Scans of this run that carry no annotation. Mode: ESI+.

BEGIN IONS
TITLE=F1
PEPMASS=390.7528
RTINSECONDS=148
86.098 281
169.134 181
185.165 999
213.160 894
226.118 214
257.161 111
258.145 140
285.177 316
372.224 547
390.753 139
END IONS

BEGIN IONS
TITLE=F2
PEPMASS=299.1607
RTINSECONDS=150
86.099 47
120.082 999
121.085 89
157.108 52
166.086 131
171.111 46
276.155 84
287.149 121
291.149 124
299.163 434
END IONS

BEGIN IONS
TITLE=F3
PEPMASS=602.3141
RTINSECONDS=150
147.078 76
183.112 89
183.149 162
211.146 94
228.134 178
244.094 80
357.180 119
357.213 328
455.176 69
602.313 999
END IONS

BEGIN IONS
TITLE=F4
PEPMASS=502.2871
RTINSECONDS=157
86.098 91
101.072 110
197.128 69
215.138 104
242.149 229
243.134 273
260.160 514
371.192 325
485.265 56
502.286 999
END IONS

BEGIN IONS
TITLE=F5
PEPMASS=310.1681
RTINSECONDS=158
84.084 102
86.098 116
104.054 999
120.082 121
129.105 148
147.114 211
217.132 193
244.165 685
245.153 150
310.166 742
END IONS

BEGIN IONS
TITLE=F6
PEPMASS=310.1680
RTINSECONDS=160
86.098 310
104.054 889
106.050 216
120.084 624
129.104 166
157.132 253
217.139 171
235.115 192
244.165 727
310.170 999
END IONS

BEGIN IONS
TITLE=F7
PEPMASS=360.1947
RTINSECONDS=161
86.098 36
104.054 96
132.103 26
200.139 34
201.105 46
228.133 40
229.101 115
229.154 644
230.157 84
360.195 999
END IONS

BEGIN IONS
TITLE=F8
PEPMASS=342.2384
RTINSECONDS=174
86.098 284
120.082 69
183.148 93
185.165 249
211.146 186
213.160 393
227.177 87
229.155 999
230.156 169
342.238 869
END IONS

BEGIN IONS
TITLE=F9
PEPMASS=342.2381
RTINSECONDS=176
86.098 339
134.098 133
183.148 170
185.164 330
211.146 160
213.160 305
227.177 167
229.155 999
230.158 270
342.238 901
END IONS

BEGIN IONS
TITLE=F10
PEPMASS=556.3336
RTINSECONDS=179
86.098 230
185.093 132
212.104 151
215.139 999
229.155 272
330.166 325
440.250 113
553.333 949
554.333 309
556.333 940
END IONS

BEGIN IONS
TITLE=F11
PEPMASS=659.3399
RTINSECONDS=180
217.133 237
245.113 963
246.116 85
316.165 87
392.178 77
489.238 199
556.272 73
656.360 88
657.325 209
659.339 999
END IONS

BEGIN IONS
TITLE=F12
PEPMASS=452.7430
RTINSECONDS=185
86.098 368
120.082 999
129.105 165
213.122 189
233.163 300
261.152 198
319.158 166
374.242 168
450.233 180
452.744 475
END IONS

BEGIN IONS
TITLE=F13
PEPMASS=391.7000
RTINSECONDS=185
86.099 600
104.054 342
116.070 294
120.083 838
129.104 326
245.128 379
320.182 322
326.178 637
390.197 926
391.704 999
END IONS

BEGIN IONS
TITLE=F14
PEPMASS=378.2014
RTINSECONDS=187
86.098 999
167.080 144
183.150 170
212.106 410
229.155 574
263.136 266
369.685 357
370.691 153
376.183 749
376.222 470
END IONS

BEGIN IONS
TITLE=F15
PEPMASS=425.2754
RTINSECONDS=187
116.073 165
120.081 182
169.135 244
183.148 369
211.144 922
212.147 155
215.139 179
310.211 610
353.248 201
425.275 999
END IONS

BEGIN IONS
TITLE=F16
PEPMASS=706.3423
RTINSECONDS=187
136.076 217
203.102 999
263.144 111
269.124 127
274.138 110
298.170 120
497.287 115
697.824 131
704.348 133
706.342 368
END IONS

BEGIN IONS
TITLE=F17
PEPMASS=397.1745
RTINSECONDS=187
86.099 124
116.073 95
120.080 128
171.112 90
231.112 90
297.118 73
341.138 79
395.183 94
395.230 85
397.173 999
END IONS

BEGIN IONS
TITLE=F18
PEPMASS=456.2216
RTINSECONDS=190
129.103 257
167.082 322
185.093 300
226.155 291
233.096 533
261.090 380
326.179 999
326.680 350
407.228 447
456.221 296
END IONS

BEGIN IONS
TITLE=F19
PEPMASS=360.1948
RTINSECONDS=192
86.099 292
104.053 103
129.100 61
132.103 146
199.180 155
201.106 137
227.175 262
229.154 999
230.163 99
360.194 718
END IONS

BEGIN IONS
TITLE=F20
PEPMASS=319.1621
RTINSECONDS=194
86.100 121
207.064 61
222.109 212
256.171 57
267.092 60
283.112 129
301.113 54
301.156 71
303.163 58
319.160 999
END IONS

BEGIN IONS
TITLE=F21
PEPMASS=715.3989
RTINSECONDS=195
183.111 76
216.097 130
228.134 219
244.091 164
357.174 86
454.195 147
471.214 223
584.312 135
585.296 76
715.396 999
END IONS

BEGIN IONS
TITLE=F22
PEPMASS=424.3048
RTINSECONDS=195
116.072 242
120.082 201
185.070 206
353.247 716
371.258 335
404.275 228
405.271 266
421.753 232
422.292 999
424.304 848
END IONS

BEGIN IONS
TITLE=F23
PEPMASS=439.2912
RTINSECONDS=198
86.098 139
116.072 98
120.084 106
183.150 192
185.167 106
211.143 145
229.154 381
326.207 229
437.231 94
439.290 999
END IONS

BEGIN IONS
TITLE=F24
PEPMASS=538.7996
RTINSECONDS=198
120.083 220
129.100 218
136.079 314
213.123 999
213.157 229
326.214 205
432.723 779
433.224 334
536.266 242
537.231 231
END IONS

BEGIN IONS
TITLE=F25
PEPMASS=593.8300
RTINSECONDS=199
136.077 596
233.125 491
293.150 477
378.203 999
379.204 514
428.265 260
541.344 255
590.360 386
591.361 355
593.829 941
END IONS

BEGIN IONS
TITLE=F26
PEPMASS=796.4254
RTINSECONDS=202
183.148 286
249.163 190
292.128 216
293.112 236
310.143 230
339.203 164
410.169 230
520.276 618
521.286 185
796.426 999
END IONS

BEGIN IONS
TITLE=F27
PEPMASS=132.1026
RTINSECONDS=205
86.099 454
87.101 117
99.004 48
113.962 101
120.026 67
121.959 48
132.102 999
END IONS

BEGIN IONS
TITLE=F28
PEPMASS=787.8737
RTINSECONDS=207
136.075 360
203.101 999
204.107 83
274.145 191
299.139 344
303.170 126
327.136 377
426.202 361
660.332 86
787.863 190
END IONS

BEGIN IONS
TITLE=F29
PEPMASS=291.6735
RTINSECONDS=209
86.099 701
120.082 999
137.045 119
166.085 114
195.133 123
238.914 109
253.166 356
269.175 196
270.192 298
271.193 155
END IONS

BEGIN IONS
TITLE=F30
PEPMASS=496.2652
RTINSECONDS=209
86.098 243
120.083 246
169.095 160
215.139 233
326.174 172
427.256 168
487.796 204
493.247 145
494.283 138
496.267 999
END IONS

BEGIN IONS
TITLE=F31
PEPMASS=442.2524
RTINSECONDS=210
116.072 371
200.128 380
215.139 599
228.122 522
229.152 148
249.160 111
277.154 268
327.190 999
328.195 164
442.257 296
END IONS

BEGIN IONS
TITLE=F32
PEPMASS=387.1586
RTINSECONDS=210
86.098 31
116.072 50
126.056 54
180.102 999
181.106 102
213.122 42
273.120 50
303.168 106
304.166 38
305.187 129
END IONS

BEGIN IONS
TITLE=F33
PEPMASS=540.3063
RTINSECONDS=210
86.098 169
183.151 334
340.158 222
424.241 232
427.255 999
428.263 263
431.246 176
453.244 261
498.490 176
538.341 263
END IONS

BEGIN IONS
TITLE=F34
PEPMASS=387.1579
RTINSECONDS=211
116.073 72
179.096 68
180.102 999
181.103 130
245.131 107
273.122 102
303.171 128
305.189 183
306.187 71
385.175 68
END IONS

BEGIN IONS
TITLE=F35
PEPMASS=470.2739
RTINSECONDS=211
86.098 175
127.087 222
136.078 120
187.090 86
201.124 103
229.153 768
325.118 89
404.727 208
405.744 88
470.278 999
END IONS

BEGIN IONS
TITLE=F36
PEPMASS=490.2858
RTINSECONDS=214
86.098 241
115.088 137
120.082 999
147.112 174
191.119 264
219.113 481
226.121 294
229.099 172
376.173 146
490.286 639
END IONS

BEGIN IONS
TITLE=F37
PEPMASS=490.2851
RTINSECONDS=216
86.098 261
120.082 999
191.119 248
219.114 433
226.120 342
229.157 585
245.131 228
332.195 204
376.168 266
490.286 836
END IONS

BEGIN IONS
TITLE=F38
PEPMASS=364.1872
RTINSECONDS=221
116.072 169
154.053 107
193.132 116
207.113 122
211.074 129
239.141 253
292.200 120
336.192 930
337.192 249
364.186 999
END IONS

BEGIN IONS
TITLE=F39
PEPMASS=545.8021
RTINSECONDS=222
120.082 98
171.114 175
217.132 202
227.101 110
245.127 99
351.205 120
460.749 999
461.251 547
461.747 112
545.801 219
END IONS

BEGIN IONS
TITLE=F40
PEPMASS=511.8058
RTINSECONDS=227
86.098 64
136.076 51
185.166 243
213.159 212
233.127 59
245.114 51
405.730 999
406.232 400
406.733 70
511.806 55
END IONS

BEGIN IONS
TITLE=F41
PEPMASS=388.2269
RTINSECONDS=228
86.099 305
120.082 735
160.130 141
211.150 141
233.163 305
257.188 461
258.187 166
261.157 447
371.255 135
388.226 999
END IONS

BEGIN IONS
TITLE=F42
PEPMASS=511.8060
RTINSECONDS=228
86.098 75
136.077 50
185.165 239
213.160 228
233.129 48
245.114 83
405.729 999
406.232 444
406.734 142
511.806 58
END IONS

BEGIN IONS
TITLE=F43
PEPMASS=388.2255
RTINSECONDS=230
86.097 491
120.082 819
129.096 243
160.135 369
257.184 735
261.164 508
351.225 541
353.247 630
371.252 453
388.228 999
END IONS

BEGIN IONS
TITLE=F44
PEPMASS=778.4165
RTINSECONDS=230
136.078 317
169.135 184
181.096 130
197.127 204
257.185 154
292.126 181
438.202 157
468.287 173
643.034 217
778.419 999
END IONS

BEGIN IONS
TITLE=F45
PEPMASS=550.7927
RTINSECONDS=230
136.076 146
217.134 126
230.113 999
231.120 171
235.146 148
263.136 125
337.225 110
419.728 144
548.278 133
550.793 150
END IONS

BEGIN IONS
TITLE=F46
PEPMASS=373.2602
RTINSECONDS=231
86.098 186
120.084 194
144.082 920
161.107 291
213.159 277
274.192 396
353.247 408
357.244 272
371.257 694
373.257 999
END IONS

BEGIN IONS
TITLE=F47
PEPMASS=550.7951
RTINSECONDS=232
159.091 119
183.147 149
230.113 999
231.117 164
235.143 157
263.136 124
337.223 176
365.225 151
481.247 193
548.284 241
END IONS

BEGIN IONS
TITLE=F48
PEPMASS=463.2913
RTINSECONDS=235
86.099 663
120.082 999
191.118 655
219.113 747
245.185 679
261.161 120
332.195 841
333.199 155
461.256 137
463.290 584
END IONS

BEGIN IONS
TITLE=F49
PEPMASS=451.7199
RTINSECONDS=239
86.098 485
116.072 360
132.104 999
136.075 340
207.116 435
235.105 519
358.194 485
382.177 355
391.243 345
449.279 555
END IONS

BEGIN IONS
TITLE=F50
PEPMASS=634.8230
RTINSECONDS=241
120.082 420
217.131 199
279.133 999
491.230 176
524.970 148
539.232 148
631.368 176
632.363 294
632.980 168
634.827 271
END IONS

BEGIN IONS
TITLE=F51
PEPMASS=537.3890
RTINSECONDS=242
129.104 167
130.088 57
147.113 129
171.111 44
502.376 66
519.376 152
520.386 51
534.284 80
535.374 108
537.388 999
END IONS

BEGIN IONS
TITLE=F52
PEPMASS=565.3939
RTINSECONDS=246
120.079 33
144.090 33
172.006 33
175.117 69
323.184 37
497.234 32
545.269 69
563.291 129
563.356 154
565.395 999
END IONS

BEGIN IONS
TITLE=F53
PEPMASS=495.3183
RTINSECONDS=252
116.072 149
126.023 77
184.072 131
184.134 98
197.129 68
213.123 999
214.124 143
312.189 127
480.277 159
493.283 75
END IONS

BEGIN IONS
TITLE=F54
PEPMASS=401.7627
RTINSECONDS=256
120.079 224
199.156 231
229.151 406
251.149 283
276.127 205
323.232 239
327.236 276
351.235 604
369.238 395
387.251 999
END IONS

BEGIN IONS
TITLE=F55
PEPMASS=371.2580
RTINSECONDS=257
133.100 343
143.084 190
159.117 190
209.128 200
225.164 196
317.209 213
353.248 926
354.244 360
369.235 423
371.257 999
END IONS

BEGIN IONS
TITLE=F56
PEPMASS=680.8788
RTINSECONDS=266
110.073 51
183.148 47
189.088 50
217.083 186
223.155 64
229.154 666
230.159 50
316.149 54
672.325 63
680.879 999
END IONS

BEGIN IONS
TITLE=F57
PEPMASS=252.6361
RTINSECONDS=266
137.061 187
193.041 129
205.104 107
213.108 111
214.110 174
223.119 348
232.119 147
241.126 408
249.118 178
250.133 999
END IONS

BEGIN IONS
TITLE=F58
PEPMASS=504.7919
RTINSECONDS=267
86.099 794
132.103 806
136.078 999
183.149 443
211.148 550
231.169 420
249.159 689
277.155 648
339.202 502
502.274 465
END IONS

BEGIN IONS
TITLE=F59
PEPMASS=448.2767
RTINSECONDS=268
145.100 175
271.204 290
353.244 285
371.260 322
372.262 217
395.293 325
427.270 180
429.308 172
446.269 220
448.277 999
END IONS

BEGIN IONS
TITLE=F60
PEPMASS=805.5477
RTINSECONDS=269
327.230 266
335.238 192
345.244 219
353.248 882
354.247 189
371.257 999
372.259 294
389.267 470
407.279 220
805.549 204
END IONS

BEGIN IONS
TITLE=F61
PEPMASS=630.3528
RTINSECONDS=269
86.096 100
187.109 315
215.101 160
229.156 999
230.155 122
345.144 102
353.247 150
564.804 142
565.317 82
630.352 576
END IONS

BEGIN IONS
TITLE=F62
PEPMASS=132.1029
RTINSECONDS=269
86.076 25
86.098 756
87.102 72
113.964 97
120.085 25
132.103 999
END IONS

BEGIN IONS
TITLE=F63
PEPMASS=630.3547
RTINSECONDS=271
183.151 87
187.108 241
213.127 88
215.103 165
229.154 999
230.158 119
244.094 76
458.186 86
494.241 75
630.354 719
END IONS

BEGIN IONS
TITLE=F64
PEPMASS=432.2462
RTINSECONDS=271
215.107 35
289.184 62
335.192 130
353.242 33
372.224 31
395.260 39
412.260 30
430.232 30
430.326 53
432.245 999
END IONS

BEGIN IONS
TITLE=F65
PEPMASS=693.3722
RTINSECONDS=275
120.081 807
217.134 187
227.107 180
267.150 674
295.143 659
295.228 174
326.172 292
465.251 374
676.367 320
693.369 999
END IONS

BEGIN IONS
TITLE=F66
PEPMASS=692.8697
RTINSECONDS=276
120.081 755
227.103 261
245.130 227
267.148 403
268.153 197
277.210 163
295.143 527
394.210 342
465.253 264
692.872 999
END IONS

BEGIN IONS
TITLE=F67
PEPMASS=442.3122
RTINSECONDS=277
211.149 206
335.235 329
353.247 591
369.239 240
371.258 843
372.258 243
387.258 436
388.251 305
389.268 999
407.279 245
END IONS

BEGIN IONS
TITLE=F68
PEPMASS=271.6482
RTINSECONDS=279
187.105 593
196.114 361
205.118 695
208.125 281
214.122 308
217.126 251
223.110 342
240.126 270
260.139 999
269.150 524
END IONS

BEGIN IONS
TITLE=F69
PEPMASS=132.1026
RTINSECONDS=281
86.100 869
132.104 999
END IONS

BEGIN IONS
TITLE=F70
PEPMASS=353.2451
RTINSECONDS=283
121.064 184
121.100 167
157.104 174
213.160 177
319.136 180
333.220 227
335.233 237
351.207 244
351.223 277
353.248 999
END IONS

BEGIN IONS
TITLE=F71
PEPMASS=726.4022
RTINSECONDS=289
86.097 375
197.130 506
227.103 741
296.195 449
395.265 528
475.222 584
603.273 550
651.883 999
652.382 667
726.395 811
END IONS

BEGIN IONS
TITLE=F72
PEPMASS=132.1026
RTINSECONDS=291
86.099 999
105.073 34
132.102 919
END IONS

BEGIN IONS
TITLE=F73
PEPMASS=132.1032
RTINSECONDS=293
86.099 989
113.962 122
132.104 999
END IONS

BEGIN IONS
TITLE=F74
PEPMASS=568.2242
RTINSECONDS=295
393.214 125
411.222 395
412.219 119
429.238 239
447.241 221
527.195 403
528.196 99
545.209 999
546.210 231
547.206 79
END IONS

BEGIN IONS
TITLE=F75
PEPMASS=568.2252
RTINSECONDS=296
393.212 211
411.221 301
429.234 163
447.244 229
465.254 128
509.192 97
527.198 636
528.201 140
545.209 999
546.218 214
END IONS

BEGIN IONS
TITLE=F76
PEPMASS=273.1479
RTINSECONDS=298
85.068 370
131.084 354
165.068 346
205.109 385
214.113 881
223.113 999
232.124 881
241.133 582
259.140 614
271.149 614
END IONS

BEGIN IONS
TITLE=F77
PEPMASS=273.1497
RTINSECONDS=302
157.079 134
204.092 142
214.107 174
223.116 674
232.123 634
234.119 132
241.132 522
250.131 999
259.134 360
271.151 405
END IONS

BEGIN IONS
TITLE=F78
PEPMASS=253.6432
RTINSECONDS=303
95.090 166
143.081 115
182.079 118
198.139 118
214.116 218
223.118 574
224.119 192
232.126 507
241.123 374
250.132 999
END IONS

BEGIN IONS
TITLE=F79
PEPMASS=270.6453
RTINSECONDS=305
94.048 188
175.027 153
190.096 137
211.148 143
214.112 407
223.116 442
232.125 226
241.127 239
250.133 999
259.135 372
END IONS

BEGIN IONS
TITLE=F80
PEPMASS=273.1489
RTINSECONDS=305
204.102 72
214.112 101
223.115 166
232.126 240
233.121 68
241.129 80
250.132 999
257.152 126
259.141 140
271.215 74
END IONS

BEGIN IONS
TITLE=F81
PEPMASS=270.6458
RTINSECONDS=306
162.061 126
164.084 129
210.106 132
214.107 157
223.118 227
232.120 458
241.126 270
250.131 999
259.134 188
268.145 141
END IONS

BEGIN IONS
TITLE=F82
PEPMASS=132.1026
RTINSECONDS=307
86.099 999
87.098 43
113.963 32
132.103 769
END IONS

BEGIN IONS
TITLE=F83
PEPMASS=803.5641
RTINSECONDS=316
323.236 104
341.248 999
342.249 224
355.264 223
359.259 686
360.263 240
373.273 381
374.276 124
377.268 311
803.566 253
END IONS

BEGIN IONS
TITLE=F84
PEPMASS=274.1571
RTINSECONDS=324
196.093 265
196.143 182
211.128 217
215.116 197
217.143 190
224.126 999
255.152 296
256.167 229
263.151 513
272.150 288
END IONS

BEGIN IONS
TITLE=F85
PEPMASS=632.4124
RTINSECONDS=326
355.260 201
373.270 98
411.219 109
429.231 209
430.238 118
447.244 567
448.247 125
463.231 82
465.251 115
632.416 999
END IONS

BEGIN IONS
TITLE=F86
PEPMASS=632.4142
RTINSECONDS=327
355.263 170
373.273 98
429.233 132
430.236 56
447.243 240
465.256 81
605.405 71
605.893 77
623.409 61
632.413 999
END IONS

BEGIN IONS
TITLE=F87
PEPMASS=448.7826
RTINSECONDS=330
137.048 404
139.052 303
355.262 254
429.226 238
437.275 448
437.783 195
446.275 475
446.780 465
447.257 999
448.785 200
END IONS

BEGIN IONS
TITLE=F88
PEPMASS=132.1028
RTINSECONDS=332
84.108 33
86.099 959
113.963 107
118.073 49
132.103 999
END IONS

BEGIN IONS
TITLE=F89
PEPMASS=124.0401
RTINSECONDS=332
96.044 44
101.002 57
117.152 40
124.041 999
END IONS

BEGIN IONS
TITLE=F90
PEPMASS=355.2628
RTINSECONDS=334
119.084 109
159.116 109
161.134 103
171.119 154
173.134 126
211.148 130
227.166 122
335.187 109
353.246 999
355.261 657
END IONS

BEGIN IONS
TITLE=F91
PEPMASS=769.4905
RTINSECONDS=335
279.231 999
280.234 212
353.248 221
355.262 427
356.262 100
371.258 270
373.272 659
374.280 90
391.281 106
409.293 130
END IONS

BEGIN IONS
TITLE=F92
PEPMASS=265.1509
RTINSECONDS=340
155.076 349
205.110 429
215.118 662
223.118 932
224.125 858
232.120 889
241.130 515
242.136 999
251.142 472
253.141 337
END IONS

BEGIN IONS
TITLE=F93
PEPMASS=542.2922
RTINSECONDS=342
132.102 68
162.112 999
163.113 71
484.224 61
505.320 77
507.507 90
523.318 56
539.376 57
540.321 73
542.288 649
END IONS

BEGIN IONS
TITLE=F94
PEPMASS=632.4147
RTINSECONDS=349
355.263 999
356.266 279
373.275 383
429.228 142
447.242 289
465.252 595
466.256 208
623.407 202
623.915 153
632.416 687
END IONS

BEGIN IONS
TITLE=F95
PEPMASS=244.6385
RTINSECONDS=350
169.069 38
197.107 49
203.101 49
206.116 108
215.117 91
224.125 615
225.128 41
233.131 731
234.135 55
242.135 999
END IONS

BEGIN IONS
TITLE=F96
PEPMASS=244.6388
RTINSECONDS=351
170.080 89
177.085 63
189.084 59
203.065 57
206.115 145
215.119 263
224.125 900
233.129 832
234.133 63
242.136 999
END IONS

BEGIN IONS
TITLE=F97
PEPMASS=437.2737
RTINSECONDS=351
139.052 112
177.173 114
213.162 141
355.261 999
356.267 221
373.272 233
409.182 392
411.221 132
427.190 153
435.297 278
END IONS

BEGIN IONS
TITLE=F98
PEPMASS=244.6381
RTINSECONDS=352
81.073 58
93.073 37
169.067 39
176.079 39
190.094 51
206.112 59
215.119 102
224.124 310
233.129 898
242.135 999
END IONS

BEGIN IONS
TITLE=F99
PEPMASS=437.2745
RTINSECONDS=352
139.049 108
157.102 100
165.090 86
290.978 98
355.262 999
356.263 166
408.158 104
409.190 84
427.196 144
435.300 188
END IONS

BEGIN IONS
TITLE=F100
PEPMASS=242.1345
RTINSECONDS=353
81.073 118
149.055 98
185.134 77
195.050 86
196.098 79
206.116 152
215.122 261
224.123 428
233.131 999
242.136 822
END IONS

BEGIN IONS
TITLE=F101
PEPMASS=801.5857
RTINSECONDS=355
337.252 41
355.263 999
356.266 293
357.274 53
373.275 662
374.275 177
389.267 41
391.212 47
391.284 123
393.227 39
END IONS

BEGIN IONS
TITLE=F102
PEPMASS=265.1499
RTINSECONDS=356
170.078 90
206.114 64
215.118 162
224.125 500
233.130 521
242.135 999
243.137 71
244.126 70
245.139 77
254.148 61
END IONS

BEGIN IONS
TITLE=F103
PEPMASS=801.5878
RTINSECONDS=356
213.162 46
327.267 38
337.252 46
355.262 999
356.266 273
357.273 77
373.274 580
374.276 146
391.210 88
391.283 142
END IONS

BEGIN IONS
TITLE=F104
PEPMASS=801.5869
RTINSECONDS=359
355.262 964
356.267 336
357.278 603
358.281 254
373.274 999
374.277 339
389.273 112
391.282 226
409.296 160
801.592 105
END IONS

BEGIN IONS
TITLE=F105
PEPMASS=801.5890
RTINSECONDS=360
355.262 868
356.266 234
357.280 999
358.281 356
373.272 531
374.277 152
389.266 139
391.282 121
409.257 165
801.583 130
END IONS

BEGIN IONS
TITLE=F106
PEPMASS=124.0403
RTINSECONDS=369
80.055 116
96.044 44
124.040 999
END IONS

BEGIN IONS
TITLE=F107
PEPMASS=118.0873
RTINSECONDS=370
76.031 111
105.519 114
112.957 67
118.087 999
END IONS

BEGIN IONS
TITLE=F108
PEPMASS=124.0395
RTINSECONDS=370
114.962 64
124.040 999
END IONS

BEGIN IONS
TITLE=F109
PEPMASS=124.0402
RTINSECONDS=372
84.964 32
105.962 43
124.042 999
END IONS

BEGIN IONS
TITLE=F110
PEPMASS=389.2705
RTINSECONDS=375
95.089 186
145.103 202
171.116 270
199.152 311
355.263 453
369.278 999
370.278 221
373.280 366
387.294 532
389.266 696
END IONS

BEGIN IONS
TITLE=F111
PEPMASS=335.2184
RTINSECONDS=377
98.063 35
123.115 33
124.116 60
167.066 33
193.086 39
315.242 45
316.278 42
317.210 41
333.203 50
335.217 999
END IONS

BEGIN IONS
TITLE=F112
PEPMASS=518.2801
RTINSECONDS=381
132.104 159
395.230 179
413.236 607
414.239 271
431.247 543
432.252 184
449.258 500
467.265 453
468.272 208
495.261 999
END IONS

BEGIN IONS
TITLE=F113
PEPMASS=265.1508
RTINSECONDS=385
156.892 605
167.073 579
223.046 421
224.121 683
235.104 526
241.132 460
244.095 473
244.137 605
245.142 959
254.143 999
END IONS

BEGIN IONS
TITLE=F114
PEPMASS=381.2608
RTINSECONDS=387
99.084 120
121.103 100
132.092 117
136.119 128
287.205 95
293.215 111
337.664 111
362.193 109
378.898 100
381.260 999
END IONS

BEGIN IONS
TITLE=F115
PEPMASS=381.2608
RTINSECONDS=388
133.103 101
207.179 104
246.122 104
257.055 110
330.201 101
364.194 98
370.189 98
379.245 278
379.280 171
381.266 999
END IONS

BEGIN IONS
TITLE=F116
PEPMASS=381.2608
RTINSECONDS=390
81.070 87
159.112 62
317.254 62
334.177 77
360.240 87
364.245 68
365.233 77
365.326 63
379.249 144
381.259 999
END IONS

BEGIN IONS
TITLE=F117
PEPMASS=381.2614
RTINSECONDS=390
143.089 98
185.131 85
187.145 93
207.139 98
327.243 106
352.190 95
362.162 90
379.241 341
379.332 119
381.262 999
END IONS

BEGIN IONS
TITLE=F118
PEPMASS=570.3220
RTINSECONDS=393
162.113 999
163.114 46
231.130 37
367.193 34
469.256 31
511.243 148
570.322 406
END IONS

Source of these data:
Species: Mus musculus
Acquired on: maXis
Preparation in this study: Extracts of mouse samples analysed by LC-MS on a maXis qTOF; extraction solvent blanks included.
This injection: genotype: wild type; model: STAM
Study: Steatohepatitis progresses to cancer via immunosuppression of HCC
